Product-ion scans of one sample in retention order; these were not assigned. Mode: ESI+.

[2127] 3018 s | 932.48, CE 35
914.46|100 902.59|43 915.48|40 896.29|33 913.54|32 888.66|22 817.90|18 871.98|17 741.58|14 911.90|14 897.14|12 758.38|12 898.05|11 887.92|11 903.78|10 867.74|9 885.88|9 854.49|9.

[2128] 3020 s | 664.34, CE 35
646.17|100 647.28|84 636.44|28 645.18|25 627.90|24 604.97|19 629.12|19 570.85|15 551.37|13 619.36|12 644.17|11 617.96|9 569.77|9 620.06|9 550.21|9 579.11|8 625.94|8 601.17|7.

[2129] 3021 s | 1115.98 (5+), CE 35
1103.30|100 1098.97|69 1099.79|63 1097.84|46 1093.87|36 1445.74|33 959.00|32 963.91|31 1256.94|30 1446.85|30 1131.18|30 1172.06|29 1045.52|28 1097.10|28 836.54|27 1101.46|27 1343.68|27 1314.94|26.

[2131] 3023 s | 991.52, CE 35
973.68|100 974.71|93 878.50|91 963.53|81 972.90|40 877.59|34 892.60|27 876.68|27 946.77|25 860.31|23 664.38|18 805.02|15 955.92|14 861.44|14 761.51|14 763.35|14 945.87|13 692.45|12.

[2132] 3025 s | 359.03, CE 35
341.04|100 340.39|33 342.13|14 317.97|10 358.92|9 212.24|9 315.12|7 326.97|6 338.83|5 244.82|5 268.98|5 323.05|4 312.67|4 331.13|4 330.26|4 299.08|4 262.04|4 271.00|3.

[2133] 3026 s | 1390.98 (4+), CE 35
1437.85|100 1480.60|96 1632.91|94 1505.56|71 1481.38|67 1438.86|61 1524.18|56 1588.62|51 1201.69|48 1556.13|48 1372.73|44 1543.18|43 1594.36|40 1474.97|40 1561.35|39 1589.46|39 1337.82|38 878.55|37.

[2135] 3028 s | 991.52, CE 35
973.58|100 878.43|98 974.59|92 963.73|44 972.83|42 946.60|28 876.57|18 862.61|17 860.40|15 777.53|15 892.42|14 963.11|14 861.61|13 664.41|13 945.52|11 954.73|11 947.53|10 551.44|10.

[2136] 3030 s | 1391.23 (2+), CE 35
1315.90|100 1437.99|87 1480.73|73 1543.44|72 1475.59|72 1670.77|67 1373.57|65 1561.65|62 951.67|62 1344.24|61 1506.02|61 1633.26|48 1671.80|46 1437.08|45 1372.49|45 1201.62|44 1594.37|41 932.73|39.

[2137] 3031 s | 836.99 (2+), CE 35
819.09|100 1045.62|57 932.58|56 740.69|50 818.09|40 758.54|35 827.69|34 1201.90|33 722.28|32 800.96|32 627.43|32 777.50|27 1046.89|25 742.88|21 723.16|20 628.54|20 742.08|19 791.98|17.

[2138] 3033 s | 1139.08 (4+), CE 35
1120.80|100 1250.99|40 1335.06|34 1122.61|33 1118.83|31 1124.57|30 1076.67|29 1254.23|28 1437.94|27 1092.74|27 1110.28|26 1107.17|26 1201.52|26 1114.32|26 1245.23|25 1316.90|23 1270.82|23 1557.37|22.

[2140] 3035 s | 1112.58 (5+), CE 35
1225.23|100 959.24|97 1053.20|73 1201.76|67 1438.46|62 1196.27|59 1253.15|57 1171.35|56 1437.53|47 1251.25|36 1143.24|36 1045.62|35 1224.60|33 1282.09|32 1334.48|31 932.65|29 1252.30|26 1343.63|26.

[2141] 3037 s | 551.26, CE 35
534.35|100 532.97|95 533.61|45 523.23|29 515.08|28 506.35|21 437.04|20 532.25|20 531.03|17 252.21|16 491.99|15 438.08|14 505.06|14 347.31|11 488.92|11 516.38|10 457.08|10 509.82|9.

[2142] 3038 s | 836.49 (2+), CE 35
818.14|100 1045.62|25 819.20|24 815.94|24 817.48|23 932.49|22 758.59|20 789.86|20 722.18|19 777.02|18 740.61|17 791.69|16 776.34|16 799.89|14 742.86|14 1201.62|14 721.56|13 809.04|10.

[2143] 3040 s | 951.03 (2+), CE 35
932.55|100 836.79|80 1045.65|40 856.48|31 930.40|29 1201.72|25 933.48|24 914.76|20 758.53|17 845.61|16 1046.70|15 854.83|14 891.78|12 780.51|12 919.42|11 570.46|10 896.03|9 897.36|9.

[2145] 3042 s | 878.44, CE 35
860.60|100 861.60|95 850.51|73 765.36|57 859.78|48 833.48|24 764.16|23 763.34|16 551.36|16 843.10|14 779.39|13 761.34|13 842.04|12 832.69|11 843.71|10 749.59|9 650.34|9 692.47|8.

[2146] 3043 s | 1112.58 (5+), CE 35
1224.84|100 1053.09|94 1171.53|90 958.96|76 1201.60|70 1437.83|69 1196.07|68 1090.52|65 1093.82|50 1281.77|49 1225.58|46 1253.18|44 1343.54|44 951.04|40 1202.41|40 1045.74|35 1078.90|33 1167.01|33.

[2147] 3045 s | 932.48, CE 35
914.60|100 913.96|99 872.87|43 902.57|38 915.58|37 817.81|34 896.16|28 913.21|27 885.87|18 795.96|18 884.42|17 888.82|16 842.22|16 888.20|16 698.63|15 912.24|15 886.51|13 869.64|13.

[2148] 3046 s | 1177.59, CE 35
1159.45|100 1149.39|63 1160.46|33 878.49|30 1064.68|25 1152.89|23 1162.48|20 1135.26|18 1133.21|17 1078.51|16 1102.73|16 1142.00|15 1144.13|15 1048.53|15 1053.26|14 1062.83|13 1158.40|13 1127.06|12.

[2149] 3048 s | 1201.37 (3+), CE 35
1183.66|100 1157.75|35 1129.22|27 1171.98|25 1045.89|22 1182.36|19 801.67|16 968.80|16 1166.96|16 1297.20|15 1141.70|15 1123.50|14 1184.65|13 1356.47|13 695.60|13 1180.97|13 1156.69|12 713.48|12.

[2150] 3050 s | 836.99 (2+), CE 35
818.36|100 819.20|82 1045.55|57 627.48|47 700.84|36 777.45|35 932.58|35 722.55|35 742.91|28 816.88|21 1201.71|20 816.07|20 790.64|19 714.74|18 1046.58|18 799.99|17 792.03|17 815.13|17.

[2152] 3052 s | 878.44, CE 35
860.44|100 861.39|99 765.60|44 850.56|40 859.61|30 764.94|26 833.41|18 843.57|18 763.57|17 849.91|17 761.39|15 779.30|15 692.36|13 551.45|10 842.70|9 664.21|8 841.80|8 831.80|8.

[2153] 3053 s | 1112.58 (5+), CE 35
1225.20|100 1253.28|47 1201.57|45 1343.63|41 837.11|37 959.01|35 1224.51|35 1053.28|33 1196.01|30 1220.58|26 1171.42|26 1281.78|24 959.83|23 952.50|23 951.33|21 1438.08|20 758.55|20 1094.06|19.

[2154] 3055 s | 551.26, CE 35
533.08|100 534.39|45 523.11|20 437.05|17 515.11|16 531.02|15 438.17|12 532.25|10 492.10|9 507.12|9 457.08|8 504.95|8 506.00|8 347.19|8 550.95|8 252.14|7 491.43|7 516.25|7.

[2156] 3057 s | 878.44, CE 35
861.49|100 860.57|93 850.50|55 765.38|50 859.73|43 843.51|20 849.89|19 761.46|19 779.51|15 833.46|14 664.29|13 551.25|12 763.61|11 832.07|11 764.54|10 650.29|8 842.42|8 857.88|7.

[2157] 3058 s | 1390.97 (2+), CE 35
1334.93|100 1583.36|100 1374.96|80 1167.90|77 1660.49|69 1480.85|69 1437.64|67 1370.56|60 1633.15|56 1585.08|54 1428.28|50 1372.38|45 1594.19|44 1875.28|43 1630.15|43 1475.15|41 1315.87|40 1203.25|38.

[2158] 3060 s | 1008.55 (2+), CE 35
951.73|100 836.86|89 951.06|83 1045.61|79 991.27|77 990.23|65 932.61|64 971.47|49 1314.77|43 989.28|39 1046.72|39 1201.64|37 933.70|32 893.89|32 845.47|31 942.50|30 758.70|27 961.84|26.

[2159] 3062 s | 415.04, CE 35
326.94|100 397.06|71 396.35|35 414.84|11 320.87|10 370.50|10 371.22|10 373.96|8 344.53|8 386.24|8 395.01|7 387.08|7 398.95|7 373.32|6 397.86|6 355.14|5 379.15|5 356.04|5.

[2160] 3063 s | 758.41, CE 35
739.93|100 740.78|70 698.58|39 643.75|33 741.66|32 714.36|31 738.29|26 722.33|24 721.47|23 712.00|19 644.45|18 699.37|16 662.06|14 739.21|12 630.09|12 720.07|11 663.63|10 622.00|10.

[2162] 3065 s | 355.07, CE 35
267.06|100 336.90|41 284.91|12 311.23|4 260.97|4 339.13|4 314.02|4 319.10|3.

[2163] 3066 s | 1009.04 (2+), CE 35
836.82|100 951.94|68 951.08|48 1045.63|47 932.48|43 1201.61|39 971.59|37 991.24|36 1202.81|30 758.48|25 601.61|25 990.58|19 837.80|17 933.56|15 1085.72|15 1084.72|15 845.46|14 1314.83|14.

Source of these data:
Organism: Homo sapiens
Mass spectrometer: Thermo LTQ XL
Preparation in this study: Sweat pooled, frozen, lyophilized; SDS-PAGE in 2 gels (175 ug peptides or 2 ug protein), slices excised, in-gel digested, reversed-phase nanoLC-MS/MS (Easy-Spray PepMap) on LTQ XL.
Sample: method: gel loaded with 175ug_Peptide; material: sweat; fraction: gel slice 13; treatment: exercise on treadmill
Dataset: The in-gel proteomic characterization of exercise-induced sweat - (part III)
